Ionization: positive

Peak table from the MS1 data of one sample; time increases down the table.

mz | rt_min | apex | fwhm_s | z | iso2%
138.998 | 17.92 | 2.4e1 | 2 | - | -
225.904 | 17.92 | 5.7e0 | 3 | - | -
178.999 | 17.93 | 1.2e1 | 4 | - | -
263.870 | 17.94 | 4.2e1 | 12 | - | -
512.835 | 17.94 | 3.2e1 | 7 | - | -
451.801 | 17.94 | 1.7e1 | 3 | - | -
127.975 | 17.94 | 1.6e1 | 5 | - | -
208.417 | 17.94 | 1.3e1 | 4 | - | -
261.878 | 17.94 | 1.1e1 | 4 | - | -
419.802 | 17.94 | 7.1e0 | 4 | - | -
170.991 | 17.94 | 6.1e0 | 4 | - | -
304.896 | 17.95 | 4.5e1 | 7 | - | -
494.812 | 17.95 | 4.3e1 | 4 | - | -
117.935 | 17.95 | 2.3e1 | 6 | - | -
109.024 | 17.96 | 1.8e1 | 5 | - | -
102.014 | 17.96 | 9.5e0 | 10 | - | -
199.987 | 17.97 | 1.9e1 | 4 | - | -
288.895 | 17.97 | 1.8e1 | 4 | - | -
206.430 | 17.97 | 1.0e1 | 4 | - | -
121.964 | 17.97 | 6.2e0 | 8 | - | -
180.992 | 17.99 | 2.0e1 | 4 | - | -
361.799 | 17.99 | 1.7e1 | 9 | - | -
509.722 | 17.99 | 2.8e1 | 6 | - | -
117.940 | 17.99 | 2.7e1 | 6 | - | -
213.895 | 17.99 | 1.7e1 | 4 | - | -
513.841 | 17.99 | 1.1e1 | 4 | - | -
564.667 | 17.99 | 8.1e0 | 4 | - | -
134.478 | 17.99 | 5.5e0 | 8 | - | -
285.901 | 18.00 | 2.4e1 | 5 | - | -
406.796 | 18.00 | 2.0e1 | 7 | - | -
109.021 | 18.00 | 1.4e1 | 7 | - | -
299.908 | 18.01 | 3.6e1 | 5 | - | -
334.786 | 18.01 | 1.6e1 | 3 | - | -
172.997 | 18.01 | 7.0e0 | 4 | - | -
112.524 | 18.01 | 6.1e0 | 6 | - | -
131.977 | 18.02 | 2.0e1 | 6 | - | -
276.898 | 18.03 | 2.4e1 | 4 | - | -
244.875 | 18.03 | 2.1e1 | 4 | - | -
523.734 | 18.03 | 1.3e1 | 3 | - | -
148.471 | 18.03 | 1.2e1 | 10 | - | -
136.460 | 18.03 | 1.1e1 | 5 | - | -
132.968 | 18.03 | 5.1e0 | 2 | - | -
256.890 | 18.04 | 3.3e1 | 3 | - | -
642.632 | 18.04 | 1.2e1 | 6 | - | -
218.871 | 18.04 | 1.1e1 | 4 | - | -
410.794 | 18.05 | 1.1e1 | 10 | - | -
365.797 | 18.05 | 1.0e1 | 3 | - | -
100.014 | 18.05 | 9.1e0 | 3 | - | -
112.016 | 18.05 | 3.8e1 | 7 | - | -
510.843 | 18.06 | 7.1e0 | 5 | - | -
525.722 | 18.07 | 1.6e1 | 7 | - | -
108.966 | 18.07 | 1.0e1 | 6 | - | -
507.715 | 18.07 | 9.1e0 | 5 | - | -
303.885 | 18.08 | 3.8e1 | 5 | - | -
480.728 | 18.08 | 3.3e1 | 7 | - | -
318.797 | 18.08 | 3.2e1 | 9 | - | -
126.962 | 18.09 | 1.8e1 | 6 | - | -
208.952 | 18.09 | 1.0e1 | 5 | - | -
206.432 | 18.09 | 9.1e0 | 5 | - | -
238.372 | 18.10 | 2.0e1 | 7 | - | -
480.720 | 18.10 | 3.4e1 | 4 | 1 | -
184.985 | 18.10 | 2.3e1 | 6 | - | -
597.653 | 18.11 | 1.2e1 | 4 | - | -
117.937 | 18.12 | 2.6e1 | 4 | - | -
129.958 | 18.12 | 9.1e0 | 3 | - | -
151.961 | 18.12 | 8.1e0 | 4 | - | -
552.647 | 18.13 | 8.1e0 | 6 | - | -
127.455 | 18.13 | 6.1e0 | 5 | - | -
289.894 | 18.15 | 1.3e1 | 3 | - | -
406.795 | 18.16 | 2.1e1 | 3 | - | -
100.510 | 18.16 | 1.9e1 | 22 | - | -
305.904 | 18.16 | 1.4e1 | 4 | - | -
140.951 | 18.16 | 1.3e1 | 4 | - | -
160.970 | 18.16 | 8.1e0 | 4 | - | -
140.963 | 18.16 | 2.4e1 | 5 | - | -
509.733 | 18.16 | 2.3e1 | 5 | - | -
111.519 | 18.16 | 8.1e0 | 3 | - | -
241.886 | 18.17 | 2.9e1 | 3 | - | -
480.712 | 18.17 | 2.6e1 | 4 | - | -
185.925 | 18.18 | 7.0e0 | 3 | - | -
272.892 | 18.19 | 8.1e0 | 4 | - | -
303.890 | 18.20 | 2.7e1 | 4 | - | -
127.970 | 18.20 | 5.4e0 | 5 | - | -
146.937 | 18.20 | 5.1e0 | 4 | - | -
262.864 | 18.21 | 1.9e1 | 6 | - | -
263.873 | 18.21 | 3.6e1 | 9 | - | -
318.797 | 18.23 | 1.8e1 | 7 | - | -
112.020 | 18.23 | 1.4e1 | 6 | - | -
138.991 | 18.23 | 7.4e0 | 4 | - | -
137.971 | 18.24 | 7.1e0 | 8 | - | -
109.963 | 18.24 | 6.1e0 | 4 | - | -
137.961 | 18.27 | 1.1e1 | 6 | - | -
183.984 | 18.27 | 9.1e0 | 4 | - | -
117.942 | 18.28 | 2.1e1 | 5 | - | -
112.960 | 18.28 | 1.9e1 | 5 | - | -
156.974 | 18.28 | 1.5e1 | 5 | - | -
163.941 | 18.28 | 7.1e0 | 5 | - | -
300.895 | 18.28 | 6.4e0 | 5 | - | -
135.946 | 18.29 | 9.6e0 | 4 | - | -
140.963 | 18.31 | 1.2e1 | 3 | - | -
